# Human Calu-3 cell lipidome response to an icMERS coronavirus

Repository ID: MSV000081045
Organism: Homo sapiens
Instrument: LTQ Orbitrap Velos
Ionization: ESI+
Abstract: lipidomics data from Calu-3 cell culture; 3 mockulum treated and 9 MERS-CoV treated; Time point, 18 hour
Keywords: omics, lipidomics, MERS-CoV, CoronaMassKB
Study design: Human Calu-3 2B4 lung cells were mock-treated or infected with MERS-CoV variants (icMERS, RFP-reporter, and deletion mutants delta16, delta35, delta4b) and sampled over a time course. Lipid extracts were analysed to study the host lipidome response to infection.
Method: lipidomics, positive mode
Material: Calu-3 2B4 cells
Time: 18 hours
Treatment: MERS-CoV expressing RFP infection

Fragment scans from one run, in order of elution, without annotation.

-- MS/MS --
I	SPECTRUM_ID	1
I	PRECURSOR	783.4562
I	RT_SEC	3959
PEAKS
766.3688 59 / 765.0330 13 / 724.5190 12 / 723.6304 16 / 599.5383 3 / 409.4328 100 / 408.4525 60 / 407.4124 100 / 405.9853 2 / 390.3708 18
389.4139 39 / 341.9576 19 / 340.9727 10 / 340.0842 13 / 293.3542 3 / 277.2298 2 / 263.2379 3

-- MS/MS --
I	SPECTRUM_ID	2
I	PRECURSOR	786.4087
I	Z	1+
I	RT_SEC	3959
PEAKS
786.4120 39 / 395.3503 25 / 392.2894 3 / 367.3155 3 / 339.2879 11 / 184.0724 100 / 124.9997 2

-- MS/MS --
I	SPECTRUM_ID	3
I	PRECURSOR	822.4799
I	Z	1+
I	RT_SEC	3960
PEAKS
805.7279 8 / 804.8055 20 / 804.0505 10 / 779.7109 39 / 763.6707 100 / 762.7192 9 / 724.7412 6 / 712.6792 3 / 698.9016 7 / 681.7036 4
642.8119 3 / 639.6769 4 / 551.7248 6 / 549.6384 3 / 521.5891 4 / 437.4876 4 / 423.4369 4 / 184.0178 97

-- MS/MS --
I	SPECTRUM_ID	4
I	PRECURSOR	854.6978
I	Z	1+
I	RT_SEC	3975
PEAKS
837.7198 5 / 836.8026 14 / 835.9898 6 / 811.6868 19 / 810.7993 6 / 796.7048 5 / 795.6854 24 / 794.6524 11 / 735.8373 2 / 713.7133 14
655.6367 2 / 592.6143 2 / 504.4562 3 / 451.4939 2 / 184.8177 2 / 183.9742 100

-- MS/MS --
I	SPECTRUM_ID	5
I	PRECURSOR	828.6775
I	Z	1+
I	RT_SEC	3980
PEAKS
811.7737 4 / 810.8753 10 / 770.7878 3 / 769.6519 3 / 768.7102 5 / 687.7352 10 / 629.6528 3 / 183.9881 100

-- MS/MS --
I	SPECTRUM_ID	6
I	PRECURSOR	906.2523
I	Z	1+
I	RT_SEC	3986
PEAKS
429.0870 27 / 415.0351 16 / 400.9828 16 / 359.0271 36 / 355.0685 83 / 341.0166 76 / 299.0605 22 / 285.0085 15 / 281.0500 47 / 266.9981 14
239.0942 13 / 225.0421 21 / 221.0837 59 / 207.0316 15 / 185.0764 6 / 184.0726 100 / 149.0444 28 / 147.0652 17

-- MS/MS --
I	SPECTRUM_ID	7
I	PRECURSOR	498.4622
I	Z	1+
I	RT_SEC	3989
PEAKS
498.7475 1 / 498.7142 1 / 498.6793 1 / 498.6096 1 / 498.5451 3 / 498.4642 100 / 498.3449 1 / 498.3112 1 / 498.2457 1 / 498.2103 1
497.5470 12 / 497.3491 1

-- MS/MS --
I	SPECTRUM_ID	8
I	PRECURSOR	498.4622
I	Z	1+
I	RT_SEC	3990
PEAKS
481.4105 62 / 480.5124 100 / 479.6624 49 / 438.3189 36 / 408.4811 40

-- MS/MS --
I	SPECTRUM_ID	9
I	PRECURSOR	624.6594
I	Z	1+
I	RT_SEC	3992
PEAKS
607.6810 47 / 606.7161 100 / 605.7148 58 / 589.6531 15 / 588.6249 18 / 568.4923 10 / 356.4055 24 / 355.4101 9 / 352.4373 8 / 296.3277 8
269.2836 11 / 268.2605 13

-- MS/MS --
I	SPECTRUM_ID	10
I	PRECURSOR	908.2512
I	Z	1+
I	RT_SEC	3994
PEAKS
361.0247 8 / 359.0270 15 / 357.0662 19 / 356.0691 16 / 355.0685 34 / 343.0145 19 / 342.0172 17 / 341.0165 33 / 299.0603 11 / 281.0502 23
266.9985 9 / 225.0422 14 / 221.0837 35 / 207.0314 10 / 185.0763 11 / 184.0727 100 / 149.0444 21 / 147.0651 12

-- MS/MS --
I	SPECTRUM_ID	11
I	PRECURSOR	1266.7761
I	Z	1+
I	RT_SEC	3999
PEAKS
1250.3051 100 / 1249.2534 45 / 1232.1349 11 / 1209.3892 19 / 1208.2876 44 / 1207.5792 44 / 1206.4113 10 / 1205.2947 19 / 1194.3018 16 / 1180.3328 16
1166.7168 11 / 1054.1764 22 / 993.5853 11 / 871.1511 17 / 683.7296 12 / 675.5320 10 / 657.5559 18 / 529.3948 11

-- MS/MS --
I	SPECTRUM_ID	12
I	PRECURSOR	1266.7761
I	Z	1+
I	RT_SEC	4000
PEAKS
1249.1726 100 / 1248.2700 64 / 1232.1600 18 / 1231.2019 22 / 1209.1970 22 / 1208.0043 23 / 1206.9749 77 / 1192.8263 25 / 1181.7313 17 / 1171.3960 13
1151.4553 20 / 1105.0565 16 / 1076.0571 13 / 981.0695 14 / 826.7231 15 / 684.5906 27 / 663.6715 16 / 629.6438 36

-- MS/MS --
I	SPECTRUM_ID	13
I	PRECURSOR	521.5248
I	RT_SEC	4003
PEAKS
467.5619 100 / 449.5440 3 / 447.5253 21 / 431.5190 3 / 429.5242 5

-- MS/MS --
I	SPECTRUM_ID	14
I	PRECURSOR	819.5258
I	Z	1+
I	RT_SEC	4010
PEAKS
802.6550 12 / 801.9520 20 / 800.9373 7 / 783.5041 2 / 763.8339 2 / 760.7355 3 / 759.6823 5 / 721.7355 3 / 695.7298 16 / 678.8325 2
673.7205 13 / 634.7010 6 / 463.4951 100 / 445.5091 59 / 371.0612 2 / 322.0308 17 / 185.0010 3 / 183.9952 14

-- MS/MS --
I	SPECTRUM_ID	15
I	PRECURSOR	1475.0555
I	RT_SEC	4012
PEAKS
900.6029 100 / 899.6370 77 / 898.6223 18 / 897.5817 18 / 882.5933 60 / 881.5861 45 / 880.7134 15 / 874.5819 23 / 873.6694 30 / 872.6088 92
871.5453 88 / 855.6063 10 / 854.6018 50 / 853.5493 60 / 604.7146 10 / 603.6296 13 / 576.6279 11 / 575.6514 12

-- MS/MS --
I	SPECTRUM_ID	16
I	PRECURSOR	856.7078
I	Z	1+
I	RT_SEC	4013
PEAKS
838.8770 7 / 838.0479 3 / 796.7280 3 / 715.7040 5 / 592.6074 3 / 183.9601 100

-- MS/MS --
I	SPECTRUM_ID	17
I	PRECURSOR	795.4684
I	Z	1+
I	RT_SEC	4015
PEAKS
778.5256 24 / 777.7247 36 / 776.8170 24 / 739.6858 16 / 738.6917 17 / 737.6567 9 / 736.6744 39 / 735.5801 67 / 697.6566 6 / 671.7703 6
670.6980 15 / 654.6024 10 / 648.6873 16 / 421.4081 100 / 403.4148 49 / 339.9718 18 / 315.0369 5 / 183.9833 20

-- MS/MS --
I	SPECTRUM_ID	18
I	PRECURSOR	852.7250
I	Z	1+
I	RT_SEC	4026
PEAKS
793.6033 54 / 711.6221 5 / 689.6409 5 / 669.6132 16 / 647.6301 26 / 579.4580 2 / 577.5156 12 / 400.9951 3 / 265.2519 2 / 184.0726 100
164.0079 4 / 146.9812 30 / 124.9994 3 / 120.9656 3 / 111.0433 3 / 97.1005 3

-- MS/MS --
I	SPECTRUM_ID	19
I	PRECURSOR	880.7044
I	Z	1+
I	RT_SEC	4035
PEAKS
863.7603 7 / 862.9929 6 / 861.9896 4 / 837.6995 3 / 822.6193 3 / 821.6808 100 / 820.6882 61 / 819.7148 3 / 739.7951 3 / 697.7206 4
696.7077 3 / 675.7106 2 / 605.5858 12 / 604.5545 9 / 581.5970 8 / 580.4787 9 / 579.4847 2 / 183.9382 62

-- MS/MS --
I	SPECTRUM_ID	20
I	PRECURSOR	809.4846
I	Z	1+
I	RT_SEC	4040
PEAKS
792.2953 16 / 790.8621 3 / 750.6880 3 / 749.6310 5 / 684.7664 3 / 435.4630 100 / 417.4827 54 / 340.0334 18

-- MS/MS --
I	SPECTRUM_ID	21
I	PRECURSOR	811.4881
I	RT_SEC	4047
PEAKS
794.5635 29 / 793.6378 27 / 792.5939 10 / 767.6885 3 / 752.7162 10 / 751.5799 13 / 437.4744 84 / 436.4971 85 / 435.5182 100 / 434.8755 8
418.4937 41 / 417.4587 53 / 342.0486 16 / 341.0192 9 / 339.9861 18 / 335.4074 3 / 321.2786 4 / 292.2645 3

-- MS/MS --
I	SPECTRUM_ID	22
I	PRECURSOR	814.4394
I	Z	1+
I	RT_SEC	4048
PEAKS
814.4422 100 / 476.3833 9 / 425.3974 3 / 423.3809 18 / 395.3478 8 / 392.2917 4 / 378.4114 5 / 367.3174 5 / 339.2881 46 / 207.9979 5
185.0744 4 / 184.0725 83 / 123.1163 3 / 121.0998 3 / 111.1161 3 / 109.1008 3 / 97.1001 3 / 95.0852 4

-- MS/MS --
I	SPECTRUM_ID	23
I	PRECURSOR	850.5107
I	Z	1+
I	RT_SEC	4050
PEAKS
791.5886 33 / 764.8499 4 / 674.9429 9 / 673.9490 2 / 667.5988 12 / 656.9380 3 / 645.6146 15 / 400.9948 17 / 399.9958 10 / 398.9944 5
316.8979 2 / 274.9680 4 / 184.0726 100 / 164.0053 2 / 146.9812 30 / 124.9999 2 / 97.1003 2

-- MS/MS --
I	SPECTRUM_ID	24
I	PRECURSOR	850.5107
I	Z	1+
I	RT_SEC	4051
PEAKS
833.7656 4 / 832.8453 9 / 832.1006 3 / 807.7657 4 / 792.7198 2 / 791.7182 100 / 790.9423 5 / 709.8036 3 / 667.7656 3 / 651.6277 2
645.8138 2 / 577.6568 6 / 576.5835 4 / 551.6863 3 / 184.0120 6

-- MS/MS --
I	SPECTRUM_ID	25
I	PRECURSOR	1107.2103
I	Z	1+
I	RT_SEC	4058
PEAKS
556.6181 3 / 555.6148 39 / 554.6120 100 / 553.6096 97 / 552.6068 31 / 536.6028 2 / 535.5992 2 / 298.3371 2 / 297.3335 5 / 296.3303 5

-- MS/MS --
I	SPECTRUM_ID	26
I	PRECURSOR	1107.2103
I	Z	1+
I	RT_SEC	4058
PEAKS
555.4757 20 / 554.5480 94 / 553.8341 100 / 553.0934 65

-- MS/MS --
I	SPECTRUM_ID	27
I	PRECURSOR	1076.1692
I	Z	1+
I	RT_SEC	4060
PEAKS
553.6089 34 / 552.6057 100 / 525.5775 31 / 524.5744 97 / 296.3302 7 / 268.2990 2

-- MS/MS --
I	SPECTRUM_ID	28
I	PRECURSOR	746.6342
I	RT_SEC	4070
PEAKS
728.7613 5 / 727.9223 2 / 703.4280 3 / 605.6053 7 / 552.6207 100 / 183.9531 18

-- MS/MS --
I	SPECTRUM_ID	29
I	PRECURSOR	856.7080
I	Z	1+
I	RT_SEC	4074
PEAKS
838.8738 5 / 796.8785 2 / 592.5793 2 / 183.9567 100

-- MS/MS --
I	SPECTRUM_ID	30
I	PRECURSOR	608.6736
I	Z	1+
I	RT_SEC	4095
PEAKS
608.6675 100 / 590.6688 2 / 590.5940 1 / 496.2664 1 / 356.3870 14 / 352.3918 4 / 338.3764 2 / 328.3570 1 / 300.3247 17 / 296.3300 5
282.3145 2
